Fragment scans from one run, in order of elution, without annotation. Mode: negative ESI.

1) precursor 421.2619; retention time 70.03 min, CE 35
msms <- data.frame(mz = c(357.3403, 403.2527, 325.3722, 374.7628, 349.1947, 347.3003, 393.2550, 339.3192, 341.3918, 285.1884, 385.3242, 359.3667, 274.3225, 292.3260),
  RelativeIntensity = c(100, 32, 26, 18, 13, 11, 9, 9, 6, 6, 5, 5, 4, 3))

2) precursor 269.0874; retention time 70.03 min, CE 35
msms <- data.frame(mz = c(223.0154, 225.2101, 251.1018, 201.1663, 197.1455, 181.0973),
  RelativeIntensity = c(100, 30, 27, 9, 8, 3))

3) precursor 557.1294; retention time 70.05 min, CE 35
msms <- data.frame(mz = c(513.1408, 471.1782, 348.9399),
  RelativeIntensity = c(100, 5, 4))

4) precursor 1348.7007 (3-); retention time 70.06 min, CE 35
msms <- data.frame(mz = c(1004.9596, 1075.6151, 1214.9581, 1330.7610, 805.1843, 921.4893, 1287.2216),
  RelativeIntensity = c(100, 58, 52, 46, 40, 27, 21))

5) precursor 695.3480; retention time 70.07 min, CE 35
msms <- data.frame(mz = c(650.2945, 677.6882, 649.4400, 560.9437, 631.9608, 461.4852, 503.3509, 660.2205, 652.5746, 397.0843, 672.7219, 646.4348, 628.2048, 562.2179, 654.4099, 538.3986, 279.3011, 669.6491, 339.2614, 402.4858, 609.6824, 624.5657, 521.4451, 406.1942),
  RelativeIntensity = c(100, 17, 16, 14, 13, 10, 8, 8, 7, 5, 5, 5, 5, 4, 4, 4, 4, 4, 4, 4, 3, 3, 3, 3))

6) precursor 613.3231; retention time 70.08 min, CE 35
msms <- data.frame(mz = c(595.3271, 550.5252, 569.3479, 449.3911, 551.4648, 243.0836, 295.2761, 590.8559, 359.3506, 570.5461, 567.0247, 419.1821, 493.2579, 481.4620, 478.5131, 537.2995, 183.0397),
  RelativeIntensity = c(100, 13, 10, 6, 6, 6, 6, 6, 5, 5, 5, 4, 4, 4, 4, 3, 3))

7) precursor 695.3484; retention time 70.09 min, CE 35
msms <- data.frame(mz = c(650.3354, 649.0649, 678.1474, 397.3458, 681.1184, 606.2440, 651.9380, 446.1725, 632.2401, 633.5923, 367.3432, 678.9187, 615.2191, 439.3726, 465.3254, 520.5212, 659.6693, 652.5472),
  RelativeIntensity = c(100, 22, 21, 15, 11, 10, 9, 9, 7, 6, 6, 6, 5, 5, 4, 3, 3, 3))

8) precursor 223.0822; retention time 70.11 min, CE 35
msms <- data.frame(mz = c(163.0004, 178.9524),
  RelativeIntensity = c(100, 4))

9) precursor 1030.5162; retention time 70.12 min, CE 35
msms <- data.frame(mz = c(305.9868, 874.4863, 563.2803, 950.8113, 968.7612, 1012.5297, 415.1807, 1011.4849, 545.2137, 988.3795, 735.4297, 994.4685, 287.9567, 564.5483, 1014.9803),
  RelativeIntensity = c(100, 72, 30, 28, 27, 24, 21, 20, 19, 14, 13, 12, 10, 9, 6))

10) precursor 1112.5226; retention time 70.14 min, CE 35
msms <- data.frame(mz = c(1094.3961, 1036.2429, 1068.3416, 378.7785, 430.5196, 1095.8943, 994.6404, 1016.1721, 1047.4153, 799.5938),
  RelativeIntensity = c(100, 32, 29, 20, 16, 14, 13, 12, 11, 6))

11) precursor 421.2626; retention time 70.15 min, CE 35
msms <- data.frame(mz = c(357.4203, 339.3211, 375.0725, 325.2700, 403.1750, 341.2625, 330.8264, 393.2516, 358.1129, 213.2319, 263.1960, 227.0314, 282.9904, 379.2646, 388.7846),
  RelativeIntensity = c(100, 40, 24, 22, 21, 10, 7, 5, 5, 5, 5, 4, 4, 4, 3))

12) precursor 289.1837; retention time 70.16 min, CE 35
msms <- data.frame(mz = c(271.2041, 245.2314, 201.0677, 217.0820, 273.2557),
  RelativeIntensity = c(100, 9, 7, 7, 3))

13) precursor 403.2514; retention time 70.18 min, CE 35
msms <- data.frame(mz = c(357.3705, 339.3730, 385.2368, 356.7313, 359.2066, 275.2029, 371.3374, 365.0685, 388.3194, 360.2647, 309.2660, 191.1792, 383.0771, 177.0992, 301.3363, 219.2547, 375.1842, 125.0598, 295.3629, 267.2805, 373.4299, 348.2357, 345.0769, 257.3105),
  RelativeIntensity = c(100, 72, 49, 16, 14, 12, 10, 8, 8, 6, 5, 4, 4, 4, 4, 4, 4, 4, 4, 4, 3, 3, 3, 3))

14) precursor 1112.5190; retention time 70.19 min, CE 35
msms <- data.frame(mz = c(1058.7668, 932.1565, 1094.4564, 777.8657, 1070.0520, 1092.8536, 806.1523, 376.2642, 884.7477, 1067.1909),
  RelativeIntensity = c(100, 53, 46, 42, 39, 36, 29, 15, 14, 11))

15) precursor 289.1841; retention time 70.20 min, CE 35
msms <- data.frame(mz = c(271.2136, 245.1580, 201.1806, 217.1589),
  RelativeIntensity = c(100, 7, 4, 4))

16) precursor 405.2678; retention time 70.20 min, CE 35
msms <- data.frame(mz = c(359.3015, 341.3394, 387.3354),
  RelativeIntensity = c(100, 26, 8))

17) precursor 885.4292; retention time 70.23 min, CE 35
msms <- data.frame(mz = c(839.6319, 835.3193, 867.8156, 841.2322, 823.6202, 733.9343, 641.0070, 520.8834, 852.8674, 509.0648, 577.5292, 413.1449, 615.5860, 797.5372, 743.6480, 854.1093, 383.9127, 683.6560, 783.5992, 794.0536, 825.8441, 485.3356, 308.1787, 759.5035, 527.2437, 793.1451),
  RelativeIntensity = c(100, 64, 64, 51, 48, 36, 31, 30, 29, 28, 25, 23, 23, 22, 20, 18, 14, 11, 10, 10, 10, 10, 7, 7, 5, 4))

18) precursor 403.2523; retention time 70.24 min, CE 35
msms <- data.frame(mz = c(357.3391, 339.2956, 385.2387, 359.3380, 367.3152, 388.1851, 343.2038, 382.9906, 272.8381, 386.1544, 289.2086, 232.9907, 151.9518, 127.0017, 394.1362, 327.2302),
  RelativeIntensity = c(100, 95, 45, 17, 10, 7, 6, 6, 5, 5, 4, 4, 4, 4, 4, 3))

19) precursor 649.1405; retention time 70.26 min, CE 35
msms <- data.frame(mz = c(605.1677, 631.3352),
  RelativeIntensity = c(100, 7))

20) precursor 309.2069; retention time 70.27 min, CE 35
msms <- data.frame(mz = c(291.3145, 183.1358, 209.1739, 239.2675, 273.2564, 229.2824, 221.2666, 191.0685, 265.1154),
  RelativeIntensity = c(100, 44, 16, 12, 10, 6, 5, 4, 3))

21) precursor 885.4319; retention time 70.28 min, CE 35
msms <- data.frame(mz = c(849.4225, 785.2754, 332.1871, 769.7705, 867.3707, 764.3154, 850.1553, 841.7553, 719.0231, 767.9777, 880.3548, 839.4030, 855.7274, 847.3521, 805.9982, 840.9401, 545.3227, 553.3396, 554.4047, 857.7963, 709.8299, 812.0864),
  RelativeIntensity = c(100, 69, 67, 45, 39, 38, 37, 37, 35, 33, 33, 32, 31, 25, 20, 18, 14, 11, 10, 9, 8, 7))

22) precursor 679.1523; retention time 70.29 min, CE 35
msms <- data.frame(mz = c(635.3287, 471.4391, 633.1486, 660.7152, 486.8782, 646.9825, 661.3726, 643.2700, 489.5430),
  RelativeIntensity = c(100, 22, 9, 7, 5, 4, 4, 4, 3))

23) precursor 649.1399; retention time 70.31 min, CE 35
msms <- data.frame(mz = c(605.3454, 631.3908, 327.1856),
  RelativeIntensity = c(100, 6, 3))

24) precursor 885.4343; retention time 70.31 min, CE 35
msms <- data.frame(mz = c(824.7283, 853.6625, 872.5247, 868.5280, 842.0079, 850.0737, 745.6049, 781.7424, 737.1943, 717.9451, 721.8283, 765.7186, 812.2493, 555.4334, 402.6763),
  RelativeIntensity = c(100, 37, 37, 28, 26, 25, 20, 18, 17, 15, 14, 11, 9, 7, 4))

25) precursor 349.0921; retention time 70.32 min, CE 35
msms <- data.frame(mz = c(201.0866, 304.3541, 330.2165, 331.2742, 255.2911, 270.1899, 313.7928, 235.7730, 269.1761, 321.3090, 311.1714, 258.7453, 302.6910, 307.2312, 277.1712, 273.2057, 250.7752, 333.2285, 165.0620),
  RelativeIntensity = c(100, 63, 53, 22, 15, 15, 14, 8, 7, 6, 5, 5, 5, 4, 4, 3, 3, 3, 3))

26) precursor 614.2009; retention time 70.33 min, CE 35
msms <- data.frame(mz = c(595.3268, 596.4578, 569.5196, 283.1105, 280.3362, 467.1085, 570.4704, 268.1385, 546.0624, 542.2441, 438.1583, 449.4276, 556.3749, 557.9745, 567.8671, 582.1926, 300.1901, 538.3812, 243.2892, 451.1382, 571.1794, 443.2264, 316.8393, 341.6949, 349.4083, 468.6513, 513.6189, 565.4245),
  RelativeIntensity = c(100, 57, 42, 27, 25, 25, 24, 14, 13, 13, 13, 12, 12, 11, 11, 10, 10, 10, 10, 10, 9, 8, 8, 8, 8, 8, 7, 7))

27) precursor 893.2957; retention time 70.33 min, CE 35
msms <- data.frame(mz = c(875.3882, 717.3679, 845.4530, 697.3152, 849.1891, 874.7519, 747.3926, 521.3657, 751.1404, 501.3985, 651.4639, 631.3107, 729.5574, 769.3981, 489.4507, 757.3779, 752.5613, 857.3569, 550.3752, 869.6763, 823.0667, 311.3552, 469.2825, 699.6921, 537.3482, 618.4257, 491.3734, 487.1381),
  RelativeIntensity = c(100, 37, 29, 20, 18, 17, 14, 12, 8, 8, 7, 7, 6, 6, 6, 5, 5, 5, 4, 4, 4, 4, 4, 4, 4, 4, 3, 3))

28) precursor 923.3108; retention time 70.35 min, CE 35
msms <- data.frame(mz = c(727.3229, 905.5388, 875.4791),
  RelativeIntensity = c(100, 7, 4))

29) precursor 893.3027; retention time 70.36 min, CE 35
msms <- data.frame(mz = c(875.2064, 845.3557, 697.3184, 751.3044, 717.2227, 857.1561, 519.2645, 739.2581, 537.3691, 711.1744, 714.3987, 501.2701, 536.6483, 715.8875, 848.5703, 806.6245, 521.2238, 353.1688, 729.5963, 423.4240, 863.6066, 531.5351, 633.4462, 484.9758, 440.3643),
  RelativeIntensity = c(100, 59, 44, 36, 27, 14, 13, 12, 10, 7, 7, 6, 5, 5, 5, 5, 4, 4, 4, 4, 4, 4, 3, 3, 3))

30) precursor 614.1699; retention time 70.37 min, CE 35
msms <- data.frame(mz = c(595.2548, 596.3871, 569.8370, 568.8438, 541.6418, 317.1418, 316.0002, 447.3970, 567.7518, 525.2390, 437.3435, 530.1119, 582.5287, 508.6117, 510.6663, 516.9985, 433.4323, 540.2714, 263.9080, 583.3469, 459.2710, 404.2009, 277.1484, 438.0221, 554.4255, 570.5217, 577.3459, 335.1136),
  RelativeIntensity = c(100, 90, 59, 52, 35, 28, 27, 25, 22, 20, 19, 17, 17, 16, 15, 14, 12, 12, 11, 11, 9, 9, 9, 8, 7, 7, 7, 7))

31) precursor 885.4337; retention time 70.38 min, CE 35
msms <- data.frame(mz = c(716.6974, 842.3663, 674.0537, 840.4802, 325.2134, 789.8374, 866.4733, 850.5313, 836.8031, 826.4244, 853.4149, 706.2697, 751.7653, 754.6893, 867.9485, 617.3793),
  RelativeIntensity = c(100, 84, 79, 68, 58, 51, 38, 32, 26, 26, 26, 26, 25, 25, 20, 19))

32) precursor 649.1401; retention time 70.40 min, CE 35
msms <- data.frame(mz = c(606.3466, 605.4882, 619.2118, 628.0916, 632.0340, 587.4081, 425.4455, 402.3649, 452.4134, 447.0180, 401.4858, 474.4309),
  RelativeIntensity = c(100, 25, 15, 9, 8, 6, 5, 5, 4, 3, 3, 3))

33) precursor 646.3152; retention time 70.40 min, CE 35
msms <- data.frame(mz = c(272.2018, 602.4013, 254.1008, 628.2014, 614.6642, 623.8005, 517.3444, 306.2272, 403.3768, 601.3965),
  RelativeIntensity = c(100, 18, 12, 9, 5, 4, 4, 4, 4, 3))

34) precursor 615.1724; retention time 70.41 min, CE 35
msms <- data.frame(mz = c(469.2795, 471.1611, 427.2540, 325.2405, 553.2781, 509.3243, 596.3362, 571.2984, 513.0871, 307.1096, 451.1951, 424.9841, 572.2054, 597.3671, 535.3248, 289.0995, 396.9330, 495.5968, 579.2112, 234.0583, 573.6281, 569.6335, 433.9872, 389.2396, 541.5565, 570.4833, 424.2547, 460.0577),
  RelativeIntensity = c(100, 92, 75, 43, 30, 30, 29, 25, 24, 24, 19, 19, 18, 13, 11, 11, 11, 10, 9, 9, 9, 8, 7, 7, 7, 7, 6, 6))

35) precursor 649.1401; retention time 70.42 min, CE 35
msms <- data.frame(mz = c(607.2532, 604.6669, 632.8959, 489.5886, 552.9308, 550.2444, 588.3829, 563.4617, 315.1064, 633.5475, 342.1182, 424.2731, 587.6461, 521.0569, 479.2479, 477.2161, 313.2532, 520.3372, 615.4609, 626.8100, 453.3903, 487.3010, 623.3090, 594.3726, 547.3757, 447.3105, 614.3666, 256.0509),
  RelativeIntensity = c(100, 31, 17, 11, 10, 9, 9, 7, 7, 7, 7, 7, 7, 6, 6, 5, 4, 4, 4, 4, 4, 4, 4, 4, 3, 3, 3, 3))

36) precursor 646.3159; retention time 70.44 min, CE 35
msms <- data.frame(mz = c(272.1870, 373.3766, 254.0915, 600.2727, 210.1354, 628.2777, 602.3220, 306.0739, 615.3656),
  RelativeIntensity = c(100, 28, 22, 7, 7, 7, 5, 5, 3))

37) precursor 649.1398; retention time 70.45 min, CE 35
msms <- data.frame(mz = c(606.1420, 353.0271, 376.3823),
  RelativeIntensity = c(100, 5, 5))

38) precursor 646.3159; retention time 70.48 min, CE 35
msms <- data.frame(mz = c(272.1871, 273.1773, 254.1450, 374.3246, 603.3497, 373.3494, 629.2337, 210.2455, 428.9673, 211.1084, 587.2822, 558.8683),
  RelativeIntensity = c(100, 25, 20, 19, 12, 11, 9, 8, 5, 4, 4, 4))

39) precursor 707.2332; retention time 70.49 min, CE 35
msms <- data.frame(mz = c(471.1031, 539.0856, 513.2272, 663.1321, 307.1599, 495.4426, 661.0785, 661.7063, 494.7360, 453.2164, 556.9417, 349.1418, 688.6855, 703.7980),
  RelativeIntensity = c(100, 66, 30, 23, 15, 6, 6, 5, 5, 5, 4, 4, 4, 4))

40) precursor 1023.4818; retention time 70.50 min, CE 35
msms <- data.frame(mz = c(693.6724, 961.0469, 747.0735, 1004.9121, 724.6073, 838.4916, 440.5021, 979.9918, 854.4253),
  RelativeIntensity = c(100, 43, 41, 36, 31, 22, 18, 16, 15))

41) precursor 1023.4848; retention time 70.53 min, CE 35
msms <- data.frame(mz = c(1005.4807, 743.6345, 831.0553, 925.4932, 595.1621, 777.6064, 815.5688),
  RelativeIntensity = c(100, 77, 65, 58, 52, 22, 14))

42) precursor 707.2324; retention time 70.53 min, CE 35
msms <- data.frame(mz = c(472.2244, 471.2605, 540.2247, 539.1208, 642.5455, 514.0677, 690.2394, 663.8148, 513.0530, 689.3935, 645.3829, 615.8076, 700.0817, 690.9399, 612.3820, 421.3656, 606.2216, 578.1526, 558.0370, 427.4654, 496.2109, 495.2670, 664.5184, 672.4714, 375.2682, 468.9490, 581.4641, 514.7239),
  RelativeIntensity = c(100, 72, 66, 35, 20, 18, 14, 13, 12, 11, 11, 9, 8, 8, 7, 7, 6, 6, 6, 6, 6, 6, 5, 5, 5, 4, 4, 4))

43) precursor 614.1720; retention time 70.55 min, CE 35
msms <- data.frame(mz = c(595.3038, 467.2184, 568.1491, 551.5912, 569.6635, 454.1788, 539.7203, 567.4435, 444.4951, 541.8679, 578.1954, 237.1422, 570.7993, 327.3690, 508.2982, 597.0389, 518.5383, 577.4197, 311.3527, 526.2462, 441.2150, 428.5043, 348.7211, 190.9430, 561.8888, 503.3871, 596.2055, 442.2812),
  RelativeIntensity = c(100, 39, 26, 26, 20, 11, 11, 10, 10, 9, 9, 9, 8, 8, 8, 7, 7, 6, 6, 5, 5, 5, 4, 4, 4, 4, 3, 3))

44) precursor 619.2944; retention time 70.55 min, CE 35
msms <- data.frame(mz = c(573.4230, 575.4420, 587.5378, 601.2786, 491.5753, 456.9431, 305.1050, 602.3996, 535.0290, 323.3831, 391.3983, 576.1340, 382.3312, 612.5760, 532.0842, 447.4074, 368.9555, 546.4156, 598.9235, 464.3943, 613.6614, 545.5764, 583.8728, 531.1462),
  RelativeIntensity = c(100, 45, 23, 22, 19, 15, 15, 14, 13, 12, 11, 10, 10, 9, 9, 9, 7, 7, 6, 6, 5, 5, 4, 3))

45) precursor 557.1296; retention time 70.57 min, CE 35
msms <- data.frame(mz = c(513.1656, 471.2029, 511.0853),
  RelativeIntensity = c(100, 5, 4))

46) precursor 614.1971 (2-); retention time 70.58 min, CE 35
msms <- data.frame(mz = c(595.3867, 596.3686, 570.2693, 569.3586, 540.1635, 340.1343, 413.4855, 577.4274, 532.7098, 538.5967, 541.4531, 551.3337, 521.6600, 253.0818, 455.3881, 568.4302, 293.0090, 491.5060, 344.2095, 537.8600, 496.1597, 309.4031, 546.4022, 436.1654, 553.2980, 300.9771, 256.3106, 229.2295),
  RelativeIntensity = c(100, 56, 41, 30, 20, 19, 16, 15, 15, 15, 14, 13, 12, 12, 11, 10, 10, 8, 8, 8, 7, 7, 7, 7, 6, 6, 5, 5))

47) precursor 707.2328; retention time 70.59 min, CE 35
msms <- data.frame(mz = c(472.3803, 540.2059, 471.1896, 539.0255, 664.2416, 513.3217, 514.1682, 378.1969, 557.5616, 615.3146, 496.4034, 689.4095, 611.6236, 616.3453, 428.2976, 495.4140, 307.1084, 675.4355, 452.1819, 493.3494, 562.4556, 463.3581, 665.3047, 543.1412, 661.4513, 313.2199, 428.9683),
  RelativeIntensity = c(100, 99, 92, 50, 40, 33, 14, 14, 14, 12, 12, 11, 10, 9, 9, 8, 8, 7, 6, 5, 5, 5, 5, 4, 4, 4, 4))

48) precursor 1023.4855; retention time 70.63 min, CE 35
msms <- data.frame(mz = c(999.8877, 481.0782, 962.5271, 853.0815, 707.3051, 982.8096, 959.6650, 1006.6002, 717.7725, 564.6307),
  RelativeIntensity = c(100, 75, 65, 62, 30, 29, 26, 23, 11, 9))

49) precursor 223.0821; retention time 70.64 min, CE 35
msms <- data.frame(mz = c(163.0434, 205.1622, 181.1195),
  RelativeIntensity = c(100, 4, 3))

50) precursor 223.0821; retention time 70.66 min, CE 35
msms <- data.frame(mz = c(163.0163, 205.0557, 179.1496),
  RelativeIntensity = c(100, 6, 3))

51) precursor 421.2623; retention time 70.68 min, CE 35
msms <- data.frame(mz = c(357.2910, 403.4048, 325.3387, 375.3447, 356.6729, 323.1917, 341.3808, 359.1770, 393.0271, 372.9203, 374.7316, 392.3267, 321.0314, 390.1115, 405.2327, 279.0414, 272.7763, 333.2712),
  RelativeIntensity = c(100, 56, 33, 24, 11, 11, 10, 9, 9, 6, 6, 5, 4, 4, 4, 4, 4, 3))

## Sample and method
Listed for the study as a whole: Petroselinum crispum, blank sample
Mass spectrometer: LTQ-FT (Thermo Fisher Scientific)
Run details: tissue: shoot; organism: Petroselinum crispum; treatment: cultivation shelf grown
Project: LC-MS analysis of parsley
